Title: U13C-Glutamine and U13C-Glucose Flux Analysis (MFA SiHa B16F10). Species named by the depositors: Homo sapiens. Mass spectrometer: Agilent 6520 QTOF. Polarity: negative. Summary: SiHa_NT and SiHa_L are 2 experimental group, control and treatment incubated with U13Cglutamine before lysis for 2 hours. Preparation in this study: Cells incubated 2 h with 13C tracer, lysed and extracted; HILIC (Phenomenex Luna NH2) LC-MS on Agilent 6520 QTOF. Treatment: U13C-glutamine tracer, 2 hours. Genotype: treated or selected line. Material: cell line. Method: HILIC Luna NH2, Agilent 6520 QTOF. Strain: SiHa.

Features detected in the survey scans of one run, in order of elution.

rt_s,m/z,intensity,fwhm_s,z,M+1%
227,188.008,1.1e3,13,-,-
228,472.091,1.9e3,31,-,-
228,259.244,1.1e3,15,-,-
228,203.001,1.0e3,23,-,-
228,433.282,9.9e2,9,-,-
229,815.561,1.2e3,37,-,-
230,277.076,2.1e3,11,-,-
230,400.122,2.0e3,21,-,-
230,221.013,1.4e3,49,-,-
230,209.072,1.1e3,25,-,-
231,280.980,2.2e3,51,-,-
231,398.120,2.0e3,66,-,-
232,298.989,2.5e3,43,1,34
233,171.136,1.2e3,22,-,-
234,219.043,1.7e3,29,-,-
234,152.035,1.1e3,15,-,-
235,473.093,2.7e3,42,1,32
235,509.289,1.8e3,19,-,-
235,57.035,1.1e3,40,-,-
236,762.537,2.9e3,12,-,-
236,763.555,2.0e3,18,-,-
237,881.518,2.0e3,19,1,57
237,814.557,1.8e3,40,-,-
237,249.078,1.0e3,8,-,-
238,358.954,1.6e3,29,-,-
238,907.534,1.4e3,24,1,77
238,317.001,1.0e3,32,-,-
239,247.055,1.8e3,16,-,-
239,223.019,1.4e3,8,-,-
240,90.029,1.4e3,36,-,-
240,263.003,1.4e3,8,-,-
240,225.186,1.1e3,18,-,-
241,401.126,2.2e3,38,-,-
241,218.037,1.8e3,47,-,-
241,125.025,1.7e3,29,-,-
241,465.156,1.7e3,12,-,-
241,270.217,1.2e3,13,-,-
242,249.075,1.1e3,9,-,-
242,805.492,1.1e3,13,-,-
242,163.060,9.6e2,27,-,-
